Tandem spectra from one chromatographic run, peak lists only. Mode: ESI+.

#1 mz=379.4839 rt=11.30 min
m/z 95.079 / 847, 95.085 / 913, 95.091 / 600, 96.085 / 510, 96.091 / 539, 97.090 / 423, 97.096 / 872, 97.102 / 835, 97.108 / 432, 109.098 / 571, 109.104 / 571, 110.095 / 460, 110.102 / 740, 110.108 / 567, 121.092 / 757, 121.099 / 999, 121.106 / 830, 121.113 / 617, 122.100 / 452, 122.107 / 518, 157.088 / 423, 157.095 / 510.

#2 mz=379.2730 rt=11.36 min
m/z 95.079 / 758, 95.085 / 966, 95.091 / 680, 96.079 / 648, 96.085 / 999, 96.091 / 724, 110.102 / 483, 110.108 / 373, 122.100 / 384, 131.081 / 373, 149.128 / 395, 157.095 / 714, 157.103 / 637, 185.118 / 527, 185.127 / 538, 213.996 / 483, 214.006 / 680, 214.015 / 461, 248.248 / 439, 248.258 / 373, 266.255 / 428, 266.265 / 516.

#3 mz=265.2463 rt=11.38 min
m/z 95.079 / 694, 95.085 / 666, 98.989 / 555, 98.995 / 583, 117.947 / 527, 121.099 / 611, 131.008 / 638, 135.118 / 638, 140.990 / 527, 160.964 / 666, 215.020 / 500, 228.034 / 999, 252.923 / 666.

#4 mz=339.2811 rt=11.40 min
m/z 98.982 / 446, 102.109 / 518, 102.115 / 731, 102.122 / 767, 102.128 / 696, 111.070 / 535, 140.990 / 500, 140.998 / 500, 156.968 / 518, 156.976 / 606, 156.984 / 553, 156.992 / 518, 158.979 / 642, 166.973 / 446, 176.941 / 696, 176.949 / 999, 176.958 / 749, 192.959 / 678, 192.968 / 714, 196.994 / 571, 197.003 / 535, 225.166 / 464.

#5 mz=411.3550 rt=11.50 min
m/z 102.115 / 317, 102.122 / 807, 102.128 / 913, 102.135 / 461, 121.092 / 480, 121.099 / 432, 133.088 / 413, 133.095 / 355, 141.995 / 317, 142.002 / 365, 153.007 / 327, 158.963 / 298, 158.971 / 672, 158.979 / 999, 158.987 / 836, 158.995 / 461, 224.043 / 298, 233.136 / 307, 241.076 / 355, 284.185 / 317, 284.206 / 317, 411.355 / 298.

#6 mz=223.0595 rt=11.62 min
m/z 95.042 / 638, 95.048 / 957, 95.054 / 999, 95.060 / 914, 95.067 / 744, 97.083 / 340, 97.090 / 680, 97.096 / 574, 104.056 / 574, 122.065 / 446, 126.969 / 914, 130.928 / 298, 191.005 / 765, 195.002 / 531.

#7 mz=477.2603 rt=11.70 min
m/z 95.073 / 292, 95.079 / 330, 95.085 / 254, 149.035 / 269, 155.152 / 453, 157.996 / 254, 158.955 / 254, 177.008 / 292, 181.028 / 999, 183.016 / 407, 183.041 / 338, 189.971 / 392, 195.029 / 484, 197.029 / 569, 209.073 / 330, 213.004 / 407, 282.261 / 269, 395.210 / 407, 397.207 / 492, 411.652 / 738, 411.677 / 553, 411.755 / 584.

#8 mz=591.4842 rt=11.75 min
m/z 95.079 / 333, 95.085 / 451, 95.091 / 303, 109.098 / 407, 143.087 / 296, 153.125 / 318, 162.126 / 333, 178.109 / 252, 189.166 / 252, 207.177 / 237, 215.113 / 237, 261.212 / 681, 261.253 / 274, 313.265 / 999, 342.290 / 281, 411.652 / 740, 411.677 / 533, 411.755 / 710, 573.475 / 370, 587.383 / 592, 588.430 / 237, 591.485 / 747.

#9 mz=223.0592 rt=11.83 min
m/z 95.079 / 238, 95.085 / 276, 108.959 / 143, 133.015 / 352, 137.037 / 200, 146.926 / 238, 157.996 / 304, 165.058 / 143, 189.018 / 181, 190.996 / 999, 192.985 / 276, 194.984 / 228, 195.117 / 190, 207.030 / 238.

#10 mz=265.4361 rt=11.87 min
m/z 95.067 / 365, 95.073 / 375, 95.079 / 480, 95.085 / 509, 95.091 / 298, 96.079 / 355, 96.085 / 634, 96.091 / 480, 97.096 / 480, 97.102 / 480, 98.062 / 346, 102.115 / 490, 102.122 / 999, 102.128 / 980, 102.135 / 567, 109.091 / 461, 109.098 / 577, 109.104 / 307, 135.103 / 413, 135.111 / 451, 157.095 / 307, 239.128 / 298.

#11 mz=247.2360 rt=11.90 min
m/z 102.128 / 999, 105.069 / 285, 107.091 / 428, 121.127 / 375, 130.159 / 500, 131.962 / 410, 135.118 / 518, 140.072 / 428, 175.028 / 392, 191.181 / 678, 207.113 / 285, 215.066 / 518.

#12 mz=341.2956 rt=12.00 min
m/z 95.073 / 493, 95.079 / 452, 96.079 / 410, 96.085 / 479, 97.090 / 370, 97.096 / 821, 97.102 / 876, 97.108 / 506, 103.067 / 342, 109.098 / 657, 109.104 / 999, 109.111 / 712, 110.095 / 410, 110.102 / 561, 110.108 / 329, 114.089 / 274, 123.113 / 342, 167.006 / 287, 167.014 / 342, 197.958 / 329, 297.331 / 397, 297.342 / 397.

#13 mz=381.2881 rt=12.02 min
m/z 95.079 / 407, 97.090 / 370, 97.096 / 900, 97.102 / 999, 97.108 / 481, 98.100 / 345, 107.110 / 358, 125.130 / 333, 125.137 / 456, 125.144 / 358, 141.020 / 395, 157.000 / 382, 157.088 / 407, 157.095 / 358, 167.031 / 370, 173.043 / 358, 173.051 / 456, 179.025 / 358, 179.034 / 456, 215.999 / 604, 216.008 / 604, 325.969 / 333.

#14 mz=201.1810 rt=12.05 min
m/z 98.049 / 500, 98.056 / 531, 98.062 / 281, 143.992 / 780, 144.000 / 999, 144.007 / 500, 155.896 / 375.

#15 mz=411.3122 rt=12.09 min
m/z 95.085 / 342, 95.091 / 408, 97.065 / 335, 109.091 / 500, 109.098 / 999, 109.104 / 933, 109.111 / 434, 125.130 / 348, 125.137 / 348, 135.111 / 440, 135.118 / 467, 135.125 / 408, 191.093 / 434, 191.102 / 506, 191.111 / 348, 199.139 / 500, 199.148 / 460, 227.153 / 355, 245.156 / 381, 315.212 / 421, 315.224 / 381, 411.317 / 361.

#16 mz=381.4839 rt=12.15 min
m/z 97.102 / 525, 102.115 / 559, 102.122 / 999, 102.128 / 847, 110.108 / 491, 110.115 / 474, 117.073 / 542, 117.079 / 660, 117.086 / 660, 135.125 / 542, 143.087 / 508, 145.122 / 694, 147.111 / 491, 147.118 / 593, 147.126 / 508, 184.108 / 559, 184.117 / 694, 185.118 / 508, 185.127 / 593, 209.128 / 525, 213.978 / 491, 215.999 / 491.

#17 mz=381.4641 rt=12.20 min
m/z 105.069 / 594, 107.091 / 810, 109.118 / 567, 111.043 / 891, 114.136 / 729, 131.095 / 999, 157.024 / 594, 157.095 / 567, 173.118 / 675, 211.145 / 729, 214.154 / 783, 237.148 / 675, 254.187 / 648, 295.276 / 594.

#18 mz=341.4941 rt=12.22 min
m/z 95.060 / 627, 95.067 / 940, 95.073 / 960, 95.079 / 999, 95.085 / 783, 95.091 / 450, 97.090 / 548, 97.096 / 627, 97.102 / 646, 97.108 / 588, 98.093 / 509, 98.100 / 725, 98.106 / 450, 124.109 / 411, 124.116 / 764, 124.123 / 607, 149.128 / 490, 160.972 / 744, 160.980 / 842, 160.988 / 431, 176.949 / 588, 176.958 / 431.

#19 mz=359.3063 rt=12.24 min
m/z 95.073 / 194, 95.079 / 567, 95.085 / 999, 95.091 / 879, 95.098 / 391, 95.104 / 138, 97.090 / 138, 97.096 / 298, 97.102 / 339, 97.108 / 257, 109.085 / 153, 109.091 / 384, 109.098 / 608, 109.104 / 507, 109.111 / 190, 111.084 / 153, 111.110 / 168, 111.117 / 310, 111.124 / 283, 111.130 / 142, 186.876 / 160, 186.885 / 153.

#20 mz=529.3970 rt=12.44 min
m/z 102.128 / 209, 133.088 / 170, 192.959 / 100, 207.049 / 109, 239.098 / 109, 267.054 / 135, 271.075 / 153, 276.930 / 122, 397.372 / 153, 411.652 / 336, 411.677 / 423, 411.729 / 122, 411.755 / 366, 424.259 / 105, 439.356 / 140, 449.222 / 96, 514.945 / 157, 529.399 / 999.

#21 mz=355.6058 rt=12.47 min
m/z 95.073 / 500, 95.079 / 659, 97.090 / 739, 97.096 / 999, 97.102 / 599, 102.939 / 480, 102.945 / 659, 102.951 / 460, 107.077 / 579, 107.084 / 739, 123.113 / 480, 135.111 / 539, 174.122 / 559, 174.130 / 619, 194.931 / 500, 207.021 / 519, 217.926 / 500, 217.935 / 599, 266.991 / 759, 279.101 / 579, 307.335 / 480, 307.346 / 639.

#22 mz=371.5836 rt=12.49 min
m/z 102.115 / 296, 102.122 / 666, 102.128 / 641, 105.063 / 358, 105.069 / 321, 125.094 / 358, 149.035 / 321, 149.043 / 296, 151.034 / 333, 266.981 / 900, 266.991 / 999, 267.002 / 518, 267.978 / 308, 267.988 / 407, 278.200 / 333, 279.005 / 308, 279.016 / 345, 281.025 / 333, 281.035 / 444, 281.046 / 432, 282.016 / 333, 282.026 / 333.

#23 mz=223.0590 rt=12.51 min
m/z 95.048 / 333, 95.054 / 771, 95.060 / 789, 95.067 / 386, 104.056 / 964, 116.976 / 438, 155.896 / 280, 178.957 / 438, 190.996 / 999, 207.030 / 386, 209.018 / 771, 210.997 / 491.

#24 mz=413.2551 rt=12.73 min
m/z 95.017 / 258, 95.023 / 344, 99.071 / 215, 99.077 / 224, 102.122 / 284, 121.099 / 224, 121.106 / 241, 149.019 / 233, 213.124 / 224, 213.133 / 250, 241.017 / 370, 241.027 / 525, 241.037 / 370, 253.186 / 233, 253.196 / 250, 282.037 / 241, 410.467 / 250, 411.317 / 422, 411.330 / 431, 411.652 / 999, 411.677 / 655, 411.755 / 482.

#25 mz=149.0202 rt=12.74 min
m/z 125.108 / 999.

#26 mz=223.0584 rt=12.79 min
m/z 98.970 / 396, 98.976 / 344, 107.084 / 344, 126.969 / 637, 129.067 / 448, 162.968 / 396, 162.992 / 413, 167.976 / 465, 190.996 / 896, 193.003 / 327, 193.983 / 310, 209.009 / 999, 211.043 / 327.

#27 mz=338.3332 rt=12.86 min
m/z 95.079 / 421, 95.085 / 547, 95.091 / 398, 97.058 / 268, 97.065 / 318, 97.090 / 479, 97.096 / 999, 97.102 / 991, 97.108 / 578, 100.072 / 352, 100.078 / 352, 107.077 / 276, 107.084 / 364, 107.091 / 256, 111.110 / 360, 111.117 / 344, 123.113 / 429, 123.120 / 432, 125.094 / 253, 135.111 / 421, 135.118 / 371, 151.143 / 249.

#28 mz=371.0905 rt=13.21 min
m/z 102.103 / 346, 149.043 / 465, 207.040 / 218, 265.023 / 287, 266.991 / 999, 281.046 / 326, 282.058 / 406, 282.080 / 445, 284.903 / 267, 284.999 / 603, 287.998 / 297.

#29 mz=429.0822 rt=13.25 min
m/z 97.102 / 357, 97.108 / 384, 109.058 / 375, 109.098 / 651, 133.095 / 535, 137.118 / 455, 147.072 / 366, 147.111 / 482, 149.035 / 455, 149.128 / 589, 163.114 / 669, 175.112 / 660, 177.118 / 437, 187.137 / 410, 193.118 / 339, 247.239 / 348, 411.368 / 928, 411.652 / 999, 411.677 / 856, 411.755 / 749.

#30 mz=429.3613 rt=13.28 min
m/z 95.073 / 430, 95.079 / 869, 95.085 / 899, 95.091 / 559, 109.098 / 619, 109.104 / 549, 145.092 / 779, 145.099 / 849, 145.107 / 470, 157.095 / 839, 157.103 / 839, 157.111 / 450, 173.126 / 519, 175.104 / 529, 175.112 / 639, 175.121 / 430, 393.331 / 430, 411.342 / 460, 411.652 / 999, 411.677 / 999, 411.755 / 799, 429.363 / 549.

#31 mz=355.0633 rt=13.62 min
m/z 109.085 / 919, 133.095 / 799, 248.879 / 519, 265.013 / 999, 266.991 / 999, 267.978 / 879, 268.030 / 919, 312.882 / 639.

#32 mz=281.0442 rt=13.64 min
m/z 151.026 / 674, 161.125 / 599, 190.996 / 774, 207.021 / 999, 208.055 / 624, 226.006 / 649, 248.979 / 949.

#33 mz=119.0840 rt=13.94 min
m/z 95.730 / 999, 95.736 / 999.

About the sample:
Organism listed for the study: Fungi
Acquired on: micrOTOF
Study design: Crude extracts of fungal strains isolated from the root endosphere of various plant species across Europe were profiled by UPLC-HR-ESI-MS/MS for chemotaxonomy. Each run is a different strain grown in pure culture, so there is no designed comparison between conditions.
Preparation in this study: Crude extracts of fungal pure cultures analysed by UPLC-HR-ESI-MS/MS on a micrOTOF instrument.
This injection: method: UPLC-HR-ESI-MS/MS micrOTOF; setting: root endosphere of plants, Europe; material: crude extract of pure culture
Study: Metabolomics-based chemotaxonomy of root endophytic fungi - UPLC-HR-ESI-MS/MS dataset
Accession: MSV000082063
